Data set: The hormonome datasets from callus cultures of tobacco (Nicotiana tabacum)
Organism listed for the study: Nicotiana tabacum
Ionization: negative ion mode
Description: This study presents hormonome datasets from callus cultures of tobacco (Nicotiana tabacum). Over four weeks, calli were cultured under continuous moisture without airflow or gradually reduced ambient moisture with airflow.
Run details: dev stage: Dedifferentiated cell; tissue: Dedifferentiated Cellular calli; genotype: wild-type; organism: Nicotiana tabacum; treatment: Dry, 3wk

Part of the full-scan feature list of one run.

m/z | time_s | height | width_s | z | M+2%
208.985 | 1005 | 1.6e3 | 23 | - | -
214.063 | 1006 | 1.4e3 | 2 | - | -
214.072 | 1006 | 1.1e3 | 8 | - | -
214.150 | 1008 | 1.1e3 | 12 | - | -
214.063 | 1009 | 1.7e3 | 2 | - | -
209.155 | 1009 | 1.6e3 | 8 | - | -
214.088 | 1010 | 9.2e2 | 3 | - | -
208.940 | 1010 | 2.5e3 | 24 | - | -
209.021 | 1010 | 1.1e3 | 9 | - | -
209.014 | 1011 | 1.3e3 | 6 | - | -
214.088 | 1014 | 1.1e3 | 5 | - | -
214.063 | 1017 | 1.1e3 | 2 | - | -
209.020 | 1018 | 9.7e2 | 3 | - | -
331.192 | 1021 | 2.5e3 | 4 | - | -
333.099 | 1022 | 2.5e3 | 11 | - | -
331.168 | 1022 | 2.1e3 | 3 | - | -
333.218 | 1023 | 1.6e3 | 3 | - | -
331.072 | 1023 | 2.8e3 | 5 | - | -
331.132 | 1024 | 6.0e3 | 5 | - | -
333.120 | 1025 | 1.9e3 | 2 | - | -
333.182 | 1026 | 3.1e3 | 9 | - | -
331.187 | 1026 | 2.2e3 | 3 | - | -
333.218 | 1027 | 9.5e2 | 2 | - | -
333.208 | 1029 | 3.1e3 | 10 | - | -
331.177 | 1029 | 8.2e4 | 11 | - | -
333.111 | 1030 | 2.6e3 | 11 | - | -
333.050 | 1034 | 1.2e3 | 2 | - | -
331.140 | 1035 | 9.9e3 | 39 | - | -
331.249 | 1035 | 1.4e4 | 6 | - | -
331.120 | 1035 | 7.5e3 | 12 | - | -
333.147 | 1036 | 1.1e4 | 9 | - | -
333.111 | 1039 | 2.4e3 | 8 | - | -
331.148 | 1041 | 2.0e4 | 9 | - | -
331.131 | 1041 | 3.9e3 | 8 | - | -
333.099 | 1042 | 2.3e3 | 3 | - | -
331.203 | 1045 | 8.7e3 | 9 | - | -
331.104 | 1047 | 3.8e3 | 19 | - | -
333.208 | 1047 | 3.0e3 | 8 | - | -
333.031 | 1049 | 6.3e3 | 8 | - | -
333.245 | 1050 | 1.7e4 | 8 | - | -
331.240 | 1050 | 2.0e6 | 8 | - | -
333.120 | 1051 | 2.6e3 | 4 | - | -
331.256 | 1052 | 9.8e3 | 8 | - | -
333.182 | 1053 | 2.2e3 | 10 | - | -
333.120 | 1056 | 3.4e3 | 4 | - | -
333.099 | 1058 | 2.2e3 | 8 | - | -
331.131 | 1058 | 2.1e3 | 10 | - | -
331.000 | 1060 | 1.4e4 | 89 | - | -
333.208 | 1061 | 2.0e3 | 9 | - | -
333.182 | 1062 | 2.3e3 | 13 | - | -
331.192 | 1062 | 9.8e4 | 8 | - | -
333.156 | 1062 | 5.8e3 | 25 | - | -
331.148 | 1065 | 1.5e4 | 9 | - | -
333.099 | 1066 | 2.5e3 | 4 | - | -
333.111 | 1069 | 1.7e3 | 4 | - | -
333.099 | 1069 | 1.5e3 | 2 | - | -
333.120 | 1070 | 2.2e3 | 3 | - | -
333.245 | 1070 | 1.8e3 | 3 | - | -
331.177 | 1073 | 7.2e4 | 20 | - | -
331.203 | 1075 | 5.3e4 | 7 | - | -
333.168 | 1080 | 2.1e6 | 8 | - | -
331.250 | 1081 | 1.3e4 | 10 | - | -
331.167 | 1082 | 7.2e3 | 8 | - | -
331.096 | 1082 | 4.1e3 | 14 | - | -
331.192 | 1083 | 2.9e3 | 15 | - | -
333.120 | 1085 | 2.4e3 | 3 | - | -
331.131 | 1088 | 1.5e3 | 3 | - | -
333.157 | 1090 | 5.8e3 | 18 | - | -
333.062 | 1092 | 1.3e3 | 2 | - | -
331.095 | 1092 | 1.5e3 | 2 | - | -
333.076 | 1092 | 2.6e3 | 4 | - | -
333.099 | 1093 | 1.7e3 | 3 | - | -
333.050 | 1093 | 1.5e3 | 4 | - | -
333.147 | 1094 | 2.0e3 | 3 | - | -
333.075 | 1096 | 2.8e3 | 4 | - | -
331.153 | 1096 | 1.5e4 | 4 | - | -
333.208 | 1097 | 2.0e3 | 6 | - | -
331.177 | 1097 | 8.2e4 | 10 | - | -
333.182 | 1098 | 2.5e3 | 6 | - | -
333.111 | 1099 | 1.8e3 | 5 | - | -
331.203 | 1101 | 4.6e3 | 12 | - | -
333.147 | 1102 | 1.6e3 | 8 | - | -
331.155 | 1102 | 1.6e4 | 10 | - | -
331.148 | 1103 | 6.1e3 | 5 | - | -
333.111 | 1104 | 1.8e3 | 4 | - | -
331.192 | 1106 | 1.8e3 | 11 | - | -
333.192 | 1106 | 9.3e4 | 7 | - | -
333.147 | 1109 | 1.7e3 | 3 | - | -
333.111 | 1109 | 1.3e3 | 2 | - | -
331.140 | 1109 | 7.2e3 | 8 | - | -
331.167 | 1109 | 1.6e3 | 5 | - | -
322.143 | 1112 | 5.1e3 | 3 | - | -
322.152 | 1114 | 2.8e3 | 4 | - | -
328.222 | 1114 | 6.6e5 | 8 | - | -
328.185 | 1116 | 2.6e4 | 12 | - | -
328.195 | 1118 | 1.6e3 | 3 | - | -
322.130 | 1120 | 1.6e3 | 3 | - | -
322.143 | 1121 | 5.2e3 | 8 | - | -
328.177 | 1121 | 3.2e3 | 13 | - | -
328.168 | 1125 | 1.4e3 | 4 | - | -
328.140 | 1129 | 4.5e3 | 9 | - | -
328.196 | 1129 | 2.5e3 | 8 | - | -
322.239 | 1130 | 2.3e3 | 6 | - | -
328.223 | 1131 | 6.0e5 | 10 | - | -
322.203 | 1131 | 5.0e3 | 11 | - | -
328.119 | 1134 | 3.6e3 | 14 | - | -
328.149 | 1137 | 2.6e3 | 3 | - | -
322.188 | 1138 | 3.7e3 | 8 | - | -
322.239 | 1141 | 2.5e3 | 5 | - | -
322.143 | 1141 | 5.3e3 | 4 | - | -
328.119 | 1142 | 2.9e3 | 7 | - | -
328.149 | 1147 | 4.5e3 | 11 | - | -
322.094 | 1149 | 2.9e3 | 3 | - | -
328.130 | 1150 | 3.1e3 | 6 | - | -
322.138 | 1151 | 4.5e3 | 7 | - | -
322.166 | 1152 | 6.6e3 | 8 | - | -
328.157 | 1153 | 1.5e3 | 3 | - | -
328.222 | 1158 | 4.5e5 | 8 | - | -
322.094 | 1159 | 1.5e3 | 3 | - | -
328.177 | 1159 | 2.4e3 | 16 | - | -
328.120 | 1165 | 3.2e3 | 9 | - | -
322.175 | 1170 | 8.3e3 | 23 | - | -
322.151 | 1170 | 1.3e3 | 2 | - | -
322.143 | 1170 | 4.5e3 | 10 | - | -
322.107 | 1170 | 3.3e3 | 8 | - | -
328.149 | 1171 | 5.6e3 | 3 | - | -
328.223 | 1173 | 5.2e6 | 8 | - | -
322.203 | 1173 | 7.6e5 | 8 | - | -
328.239 | 1174 | 2.3e4 | 6 | - | -
328.185 | 1175 | 2.8e4 | 12 | - | -
328.140 | 1180 | 3.1e3 | 14 | - | -
322.143 | 1181 | 6.0e3 | 6 | - | -
328.149 | 1185 | 1.6e3 | 3 | - | -
328.249 | 1186 | 2.1e3 | 6 | - | -
328.149 | 1190 | 2.9e3 | 4 | - | -
322.175 | 1192 | 9.7e3 | 10 | - | -
328.120 | 1194 | 2.3e3 | 3 | - | -
322.188 | 1198 | 5.4e3 | 8 | - | -
322.211 | 1200 | 3.4e3 | 9 | - | -
328.177 | 1201 | 1.9e3 | 5 | - | -
328.120 | 1202 | 2.1e3 | 6 | - | -
328.149 | 1203 | 3.7e3 | 12 | - | -
322.136 | 1203 | 1.7e4 | 9 | - | -
322.166 | 1207 | 2.3e3 | 17 | - | -
322.212 | 1208 | 1.3e3 | 3 | - | -
328.213 | 1208 | 3.2e3 | 7 | - | -
328.140 | 1210 | 7.5e3 | 11 | - | -
328.177 | 1210 | 1.6e3 | 11 | - | -
328.156 | 1215 | 9.5e2 | 2 | - | -
328.177 | 1216 | 1.6e3 | 4 | - | -
322.211 | 1216 | 1.3e3 | 4 | - | -
328.127 | 1220 | 1.6e3 | 2 | - | -
322.143 | 1222 | 2.4e3 | 6 | - | -
322.166 | 1224 | 2.2e3 | 12 | - | -
328.119 | 1225 | 2.0e3 | 2 | - | -
